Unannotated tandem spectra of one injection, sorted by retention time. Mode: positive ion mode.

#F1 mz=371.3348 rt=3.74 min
(113.1157 10) (133.1189 90) (170.1155 10) (177.0894 71) (178.0363 13) (210.0344 16) (221.0994 9) (222.1163 10) (227.1815 20) (235.9986 42) (236.9856 17) (240.1474 15) (241.9451 10) (253.9216 20) (256.7109 12) (271.9448 10) (283.1195 34) (284.1810 9) (307.1185 100) (309.0299 10) (324.7626 9) (327.1813 39) (328.3058 10) (335.9800 12) (337.0433 12) (340.0046 13) (344.0376 10) (350.8981 13) (352.0373 52) (353.0455 49) (353.9907 15) (354.2390 17) (354.9543 51) (355.9216 23) (358.0567 9) (369.6650 12).

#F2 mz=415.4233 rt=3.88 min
(133.0867 100) (134.1311 9) (175.0771 9) (177.0630 83) (178.1125 5) (221.0900 34) (239.0730 5) (265.1092 14) (283.1548 12) (309.0950 15) (327.1803 39) (328.1273 6) (371.1468 26) (372.1064 4) (397.1441 10).

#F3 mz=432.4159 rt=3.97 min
(403.1109 18) (415.2081 100) (416.2073 17).

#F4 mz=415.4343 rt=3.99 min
(133.0652 74) (174.9609 19) (177.0860 100) (210.0428 8) (218.9211 17) (221.0720 29) (222.0318 13) (222.9765 11) (224.9473 14) (239.0891 13) (254.9955 9) (265.0279 16) (266.2415 9) (281.9906 9) (296.0661 11) (309.1446 10) (323.0501 9) (324.2094 10) (327.1186 19) (327.2711 8) (338.1433 13) (353.9401 28) (354.9895 11) (367.9600 15) (371.1192 33) (372.1528 8) (380.0727 28) (384.6781 13) (391.0236 10) (396.1143 18) (396.2932 15) (397.0704 27) (398.0887 19) (399.0932 14) (405.0482 13) (408.7115 9).

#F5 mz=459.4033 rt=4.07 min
(133.0777 86) (134.1413 6) (175.0859 18) (177.0707 100) (178.0700 5) (219.0362 12) (220.0930 4) (221.1382 47) (223.1437 4) (239.0793 17) (263.0180 4) (265.0969 44) (267.1053 7) (283.1667 17) (284.1318 5) (309.1239 17) (327.2043 20) (353.1691 20) (371.1735 72) (372.1885 10) (397.1767 10) (415.1926 54) (416.2257 14) (419.7151 4) (441.2150 19) (442.1554 8).

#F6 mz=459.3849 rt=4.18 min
(133.1320 100) (177.0533 90) (221.0665 42) (237.0453 16) (239.1241 21) (251.1085 20) (251.9250 17) (265.0272 14) (283.0666 31) (299.0222 21) (338.1352 31) (341.7430 16) (353.1166 26) (359.0342 19) (370.9767 22) (371.2147 56) (386.1414 14) (392.2442 14) (395.8289 17) (397.1173 45) (397.8427 20) (412.8438 18) (413.8814 16) (415.1841 63) (424.0732 20) (430.0889 17) (433.5001 15) (437.3648 18) (438.4388 17) (440.1525 44) (441.0530 88) (442.0430 65) (442.8932 18) (443.1331 20) (444.0634 15) (453.1701 16).

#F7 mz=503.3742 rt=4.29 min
(161.0843 16) (175.0851 13) (177.0696 100) (220.8988 23) (244.1119 15) (257.9820 13) (265.1691 32) (283.1193 28) (309.1634 47) (313.9280 12) (353.1346 25) (359.0906 15) (371.1422 24) (383.1469 11) (397.0575 21) (398.0532 21) (415.1376 49) (420.1475 19) (439.9939 18) (441.7719 14) (443.0072 16) (454.0529 11) (459.0941 32) (460.1775 14) (461.0536 11) (461.7718 14) (466.0009 25) (480.0531 37) (481.0844 11) (483.9994 21) (485.0465 68) (487.0898 14) (492.0056 27) (494.9606 26) (495.3983 19) (495.9927 18).

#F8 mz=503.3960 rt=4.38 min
(177.0943 82) (211.1901 16) (221.1070 34) (276.9941 13) (283.1074 33) (287.0959 18) (309.0858 19) (337.0635 14) (371.1789 21) (372.6823 14) (414.1083 21) (415.2095 27) (416.2253 20) (441.9461 15) (442.2263 19) (444.0338 18) (445.0423 21) (451.4907 17) (455.0816 14) (457.0526 18) (459.1718 65) (460.2084 14) (467.1123 15) (468.2127 18) (469.0232 21) (483.2944 14) (483.7082 16) (484.0836 68) (484.3773 21) (485.1133 100) (486.1593 61) (487.1473 34) (489.1788 13) (493.9191 29) (494.6553 14) (496.6507 14).

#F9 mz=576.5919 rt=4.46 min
(183.1177 13) (211.1638 30) (223.1647 5) (251.0840 58) (252.1537 5) (326.1399 75) (327.1582 23) (441.0269 6) (459.2065 5) (461.2394 100) (462.2453 30) (463.1733 6) (485.8661 6) (500.9443 5) (503.1692 4) (512.0371 5) (513.1440 5) (515.1108 6) (517.0111 9) (528.8864 5) (529.9097 5) (530.7700 5) (531.7650 6) (535.9424 5) (540.1151 6) (543.1360 5) (547.8481 4) (553.1767 5) (553.9114 4) (556.9454 10) (557.7366 5) (558.1390 19) (559.2117 11) (561.1940 49) (568.5559 5) (575.0825 6).

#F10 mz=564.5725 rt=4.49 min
(322.1940 5) (435.3038 15) (546.0994 4) (547.2336 100) (548.3004 52).

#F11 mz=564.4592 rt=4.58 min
(264.1030 6) (399.1387 5) (435.2922 15) (441.2501 5) (475.1375 4) (500.1515 5) (502.8585 5) (503.1925 6) (503.8427 8) (505.4467 7) (518.9080 9) (529.2104 5) (534.0823 7) (544.7433 4) (544.9083 5) (545.1508 11) (545.8425 7) (546.1783 10) (546.5096 6) (547.2624 100) (548.2249 55) (549.2240 6) (553.1474 4) (554.5857 6) (556.6450 5).

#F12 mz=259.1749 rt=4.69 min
(149.0220 11) (187.0063 10) (194.9281 12) (198.1022 29) (210.9903 21) (215.0053 100) (216.0413 28) (216.9600 9) (223.1366 15) (229.1223 12) (231.0224 15) (234.9289 12) (235.7538 17) (237.1281 15) (238.9352 14) (239.0946 8) (240.0462 22) (241.0734 59) (242.0577 8) (242.9995 9).

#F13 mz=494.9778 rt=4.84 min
(157.1368 23) (206.1471 21) (236.0817 41) (279.1757 20) (351.4119 20) (363.8687 24) (371.1364 20) (383.1288 20) (391.9885 26) (408.9551 36) (414.1010 24) (430.0451 30) (431.9312 22) (433.0423 30) (435.1618 20) (436.0872 44) (436.8829 23) (441.2007 20) (449.0296 29) (450.0341 32) (452.0658 28) (458.1369 34) (459.1711 35) (473.1618 49) (475.1859 100) (476.0422 95) (476.2122 31) (477.1942 58) (477.8829 20) (478.1843 62) (479.1305 79) (479.6705 26) (482.5135 40) (484.4271 27) (484.6639 29) (488.1885 29).

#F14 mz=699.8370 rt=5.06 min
(425.0218 11) (440.0926 10) (489.2154 13) (529.8856 13) (591.0847 12) (618.7928 13) (621.3071 11) (634.7756 10) (636.7652 11) (637.8885 13) (640.7112 10) (652.7943 11) (656.2537 16) (657.2759 10) (658.1230 12) (663.0579 14) (664.2385 13) (668.1315 11) (678.1536 10) (679.2423 12) (679.7856 95) (680.1795 32) (680.7421 52) (681.1375 24) (681.3015 13) (681.8205 100) (682.1289 17) (682.7233 37) (683.1558 13) (688.6723 14) (689.6779 14) (690.1107 17) (690.4166 13) (690.7657 18) (691.1796 14) (692.3979 14).

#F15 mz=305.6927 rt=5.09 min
(174.9974 5) (240.9655 12) (242.9576 6) (250.1390 7) (260.9888 4) (268.0814 5) (269.0824 6) (274.9611 100) (275.9377 9) (276.9185 22) (280.7791 15) (286.1424 7) (287.1187 19).

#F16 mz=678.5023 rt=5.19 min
(226.9707 4) (227.1468 4) (244.0811 95) (245.0591 8) (336.1661 8) (435.2360 26) (436.2022 7) (440.2019 100) (441.1795 21) (580.1512 4) (660.2000 6) (661.0117 5).

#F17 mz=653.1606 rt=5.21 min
(215.1551 5) (229.1734 42) (230.1317 4) (243.1068 61) (244.1297 13) (271.1030 62) (272.0784 12) (383.1837 100) (384.1665 19) (425.1759 34) (426.1763 10) (440.1748 5) (530.2384 8) (556.2513 54) (557.2090 25) (632.8785 4) (635.2025 21) (636.1191 9).

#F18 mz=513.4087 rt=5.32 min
(171.1040 8) (199.0889 5) (245.0630 100) (246.0979 9) (355.1510 9) (356.0651 6) (373.1189 42) (414.1527 39) (414.6675 20) (415.1222 5) (486.2061 5).

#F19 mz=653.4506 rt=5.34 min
(229.1557 22) (243.1191 22) (244.0981 52) (245.1078 20) (271.1410 31) (338.2239 17) (342.1544 26) (383.1694 88) (384.1620 25) (393.1753 15) (425.1762 26) (440.2739 42) (455.2512 35) (515.0907 19) (520.7139 16) (554.2574 100) (555.2476 23) (556.2286 62) (557.1779 15) (592.3109 16) (593.1288 16) (594.0936 20) (609.1021 24) (618.1407 15) (625.3727 37) (626.3348 29) (634.1788 56) (634.8694 35) (635.2095 74) (635.6400 14) (636.1459 37) (637.0217 19) (637.3359 16) (643.3157 27) (645.7370 23) (646.9289 18).

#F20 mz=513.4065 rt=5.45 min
(199.0813 11) (210.0827 8) (227.1805 8) (245.1082 100) (246.1089 9) (328.8161 9) (344.1694 40) (345.2365 10) (350.1995 7) (355.0778 20) (356.0588 10) (373.1551 57) (374.1648 16) (382.1393 11) (392.0501 8) (397.0368 9) (413.9294 6) (414.1595 34) (414.6531 11) (415.1521 14) (444.1731 6) (451.0202 14) (453.1807 6) (454.1936 8) (476.8476 7) (486.1689 12) (494.0711 17) (495.2046 27) (495.8344 6) (496.1486 38) (496.9342 8) (497.1928 10) (502.7887 7) (503.5396 8) (504.7121 11) (505.1462 6).

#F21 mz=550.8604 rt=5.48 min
(229.0812 23) (230.0872 78) (231.1586 35) (245.0761 31) (327.1125 26) (416.0908 28) (419.6784 25) (421.1628 21) (431.0153 26) (462.0743 30) (476.9578 24) (478.4672 27) (479.0337 29) (487.1384 24) (491.1950 20) (492.9067 30) (497.0080 27) (498.1352 21) (503.0721 26) (505.1773 26) (506.3443 37) (507.1619 100) (508.2517 25) (509.1786 36) (511.6187 20) (524.1217 21) (527.3102 22) (531.0074 27) (531.9476 55) (532.2891 32) (533.1194 74) (534.1817 79) (535.1372 21) (538.0930 25) (539.2094 21) (542.6239 25).

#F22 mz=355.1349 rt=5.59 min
(301.0916 5) (319.0749 54) (320.0576 12) (337.0479 100) (338.0183 21).

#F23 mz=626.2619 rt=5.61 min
(199.1245 53) (205.0758 28) (221.1122 100) (229.1792 46) (243.0220 22) (353.1314 27) (371.2114 28) (383.1846 35) (384.2131 25) (389.0188 29) (399.1409 24) (481.7311 22) (534.0850 22) (547.0381 25) (560.1299 26) (567.2546 22) (580.4302 25) (581.0922 22) (582.1521 41) (584.0283 31) (591.2629 30) (591.7176 34) (604.6432 35) (606.3068 21) (606.9737 65) (607.9141 46) (608.2424 56) (608.7811 50) (609.1351 67) (610.1301 34) (615.4781 33) (616.1456 84) (616.6187 36) (617.1497 36) (617.6190 40) (618.7039 24).

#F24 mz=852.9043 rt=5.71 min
(398.3892 24) (399.3607 14) (560.2986 5) (706.3828 77) (707.4257 100) (708.3953 43) (816.2927 5) (823.8022 4) (850.5826 4).

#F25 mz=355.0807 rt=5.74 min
(109.1047 9) (179.0298 7) (195.0523 16) (203.0530 10) (222.9158 9) (225.0548 8) (236.0844 12) (242.2424 7) (252.1502 11) (255.9424 15) (279.1479 9) (284.0738 14) (290.1836 12) (293.0874 17) (294.0355 15) (296.1010 14) (297.1680 13) (301.1090 19) (307.9821 10) (308.9441 11) (313.0707 10) (317.0656 10) (318.0956 7) (319.0950 40) (320.1393 32) (325.1453 10) (326.1019 13) (330.7839 15) (332.2471 11) (334.1620 11) (335.1636 24) (336.0739 42) (337.1146 100) (338.0949 31) (345.2408 8) (352.8387 16).

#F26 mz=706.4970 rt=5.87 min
(244.0506 25) (276.9592 17) (398.3580 61) (399.2789 23) (440.1796 20) (463.2623 31) (521.2322 17) (553.3270 19) (560.2551 98) (560.4802 22) (561.3079 100) (562.2167 38) (576.1930 18) (615.2654 19) (658.9849 22) (660.1817 20) (660.7886 18) (660.9968 18) (664.4333 21) (669.1703 23) (675.0408 17) (684.4250 21) (686.4838 24) (687.2095 95) (687.5806 25) (688.0306 40) (688.2613 55) (688.7050 31) (689.0463 24) (689.2803 29) (690.2007 26) (695.2318 28) (696.6447 17) (697.1465 24) (698.5057 18) (704.2814 24).

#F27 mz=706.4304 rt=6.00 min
(230.0116 32) (230.2252 22) (411.1393 60) (437.1826 34) (440.1880 29) (496.1046 25) (534.1556 36) (560.2847 22) (561.1718 27) (561.3571 29) (573.8549 27) (574.1550 100) (575.1583 58) (594.2490 27) (595.1995 28) (600.6573 33) (630.8390 28) (631.7935 24) (642.0775 24) (643.0747 34) (647.1423 24) (658.8906 26) (661.9254 25) (665.0550 28) (677.2351 33) (678.3972 24) (686.2847 66) (687.0286 96) (687.2837 54) (688.1667 59) (689.1257 67) (689.7725 21) (695.2379 27) (695.6847 34) (697.5752 29) (704.2479 22).

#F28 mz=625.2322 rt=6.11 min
(199.0616 13) (221.1057 14) (229.1375 13) (245.0685 10) (246.0371 6) (383.1907 35) (384.1282 7) (460.0923 12) (488.0965 100) (489.0999 33) (489.6887 7) (511.2358 16) (546.1919 7) (549.0273 7) (553.1178 6) (562.9725 11) (563.2726 7) (566.1215 6) (578.0933 6) (579.3287 7) (580.1193 6) (586.1161 8) (589.1977 7) (593.9641 7) (603.4011 7) (605.2061 9) (605.9928 13) (606.2737 10) (607.2237 26) (608.1630 31) (608.5813 6) (609.0790 14) (614.1148 5) (617.6182 5) (618.4297 7) (623.2487 22).

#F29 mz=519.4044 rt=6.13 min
(177.0315 17) (227.0545 15) (331.0340 13) (385.2558 11) (388.0256 12) (416.2575 12) (428.3242 12) (439.2170 14) (441.2129 11) (442.5131 12) (444.0870 11) (445.1295 13) (455.1665 24) (455.8361 14) (457.2019 17) (458.1880 19) (459.1293 22) (461.1983 13) (471.9180 14) (476.2413 16) (477.8409 11) (482.2317 13) (494.4572 14) (497.2124 14) (499.1774 16) (499.9752 42) (500.2373 44) (501.1953 90) (502.0943 61) (502.3377 17) (503.1571 100) (508.6943 23) (509.1183 13) (509.8068 12) (511.1390 24) (511.5979 14).

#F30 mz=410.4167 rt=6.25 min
(134.1042 10) (162.1001 28) (190.0555 48) (191.0653 6) (283.1438 100) (284.1248 21) (288.7441 13) (289.1179 21) (336.1687 7) (349.2297 4) (373.1194 4) (391.1722 14) (392.1117 13) (402.3362 4).

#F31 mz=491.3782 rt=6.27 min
(265.0106 19) (276.0728 30) (289.2163 21) (291.2354 21) (306.1781 14) (311.0952 33) (319.8469 17) (329.2710 16) (335.0884 25) (347.0848 15) (366.0491 18) (403.1161 14) (408.9275 21) (417.9901 16) (431.0693 17) (432.0401 25) (434.1621 15) (437.1346 18) (446.1134 26) (454.1637 17) (455.1717 23) (456.1833 16) (468.6942 21) (469.6637 14) (471.3865 17) (472.0942 58) (472.2780 23) (472.4844 23) (472.9366 51) (473.1611 100) (473.8001 54) (474.1407 52) (475.1299 42) (477.0432 16) (477.4611 14) (483.3525 19).

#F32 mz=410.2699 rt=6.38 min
(134.0865 6) (162.0718 30) (190.0389 56) (191.0994 5) (283.1702 100) (284.1661 13) (288.7120 9) (289.0916 16) (311.1005 4) (347.1298 4) (391.1875 21) (392.1248 9) (393.1730 6).

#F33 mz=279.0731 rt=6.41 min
(105.9509 18) (123.1150 17) (135.0526 31) (139.1102 22) (149.1970 18) (174.9595 20) (179.9590 19) (189.1157 18) (201.0614 40) (215.2533 45) (217.1062 67) (219.0165 100) (219.9560 81) (221.0193 35) (222.0844 17) (223.0219 29) (227.2429 16) (228.9810 18) (239.0545 18) (239.8655 29) (242.1077 16) (243.1450 40) (245.9906 17) (251.0831 24) (258.0530 33) (258.8035 18) (260.1181 26) (261.0763 82) (263.2092 20) (275.9944 16).

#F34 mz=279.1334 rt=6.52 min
(120.9798 7) (123.1189 8) (145.0530 14) (147.0852 8) (148.1468 11) (153.0082 9) (163.1470 9) (179.1373 8) (194.2094 7) (207.1028 22) (214.1705 16) (215.0874 17) (216.0207 15) (218.9953 100) (219.9057 14) (220.0759 12) (222.0214 10) (235.1247 8) (241.1688 20) (243.0227 13) (252.8658 8) (255.0528 9) (259.2300 19) (259.8502 12) (260.0845 32) (261.1407 52) (263.1877 18) (267.3036 8) (270.3039 13) (273.1786 12) (276.7799 8).

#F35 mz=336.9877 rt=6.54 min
(143.0203 27) (189.0130 56) (205.0686 100) (206.0820 6) (221.0144 11) (231.0711 24) (236.0262 18) (240.0264 4) (249.0191 19) (257.0237 5) (267.0474 62) (271.1348 5) (274.9779 4) (303.3202 5) (317.0860 21) (317.8604 5) (318.2377 4) (319.1596 12).

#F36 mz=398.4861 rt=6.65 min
(126.1538 28) (131.1159 24) (145.1579 30) (147.1356 19) (157.0771 63) (159.1072 57) (183.0943 27) (185.1286 20) (196.1920 24) (197.0595 29) (209.1190 29) (211.2547 20) (253.1423 63) (254.0621 19) (270.0464 25) (271.1948 26) (283.1239 21) (310.1494 22) (311.0916 31) (320.0641 33) (327.2122 100) (328.2897 34) (337.0599 28) (339.2401 22) (354.1959 22) (363.2216 24) (369.8815 22) (378.1339 30) (379.0420 85) (380.0602 39) (380.3294 49) (381.3107 63) (382.2175 65) (383.2992 61) (384.1965 27) (396.2340 73).

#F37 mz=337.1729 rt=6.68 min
(143.0284 15) (189.0388 64) (203.0722 6) (205.0544 100) (221.0862 21) (222.0103 6) (231.0470 34) (232.0958 6) (249.0806 29) (253.0642 5) (267.0610 66) (278.9192 4) (289.8373 6) (290.9325 5) (292.1163 5) (294.1816 7) (294.8260 4) (308.9943 6) (318.0813 5) (318.3672 5) (319.0843 11).

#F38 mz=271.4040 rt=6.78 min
(111.1074 19) (120.9998 23) (128.9905 11) (135.0925 66) (136.1155 9) (142.9861 51) (143.9271 9) (151.0798 100) (167.0922 15) (182.0838 7) (195.9598 17) (202.9594 17) (206.9594 13) (211.0220 35) (223.0851 13) (224.8044 24) (225.2111 23) (226.1586 16) (227.0780 23) (228.0533 31) (228.9117 58) (229.9281 18) (235.0260 43) (235.1767 30) (236.1667 26) (237.0207 16) (243.1465 11) (246.9902 15) (251.0841 30) (251.7411 19) (253.1044 42) (253.9940 16) (254.9908 15).

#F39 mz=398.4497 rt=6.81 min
(135.1514 10) (199.9372 8) (209.1245 9) (210.1513 15) (216.9607 20) (236.9979 14) (266.1025 10) (267.2456 8) (281.0531 8) (286.0219 8) (295.1125 8) (299.9730 14) (300.9281 8) (309.2010 19) (310.1028 27) (311.0855 10) (312.0244 12) (330.0305 8) (336.0615 10) (337.0883 14) (337.9285 8) (338.2194 12) (353.2006 20) (354.0334 22) (357.9957 8) (361.0631 14) (361.6662 18) (363.1672 10) (378.8209 9) (379.1520 68) (379.8399 8) (380.0926 25) (381.1052 29) (382.1655 100) (386.8263 10) (387.9862 13).

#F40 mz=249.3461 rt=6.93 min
(101.0768 10) (115.1273 52) (116.0948 5) (117.1163 18) (173.0796 100) (174.1288 9) (174.9922 4) (230.9290 4) (231.1651 5).

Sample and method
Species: Fungi
MS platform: amaZon X
Preparation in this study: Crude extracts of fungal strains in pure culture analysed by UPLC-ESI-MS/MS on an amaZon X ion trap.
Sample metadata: material: crude extract of pure fungal culture; method: UPLC-ESI-MS/MS, amaZon X; setting: root endosphere isolate
Study: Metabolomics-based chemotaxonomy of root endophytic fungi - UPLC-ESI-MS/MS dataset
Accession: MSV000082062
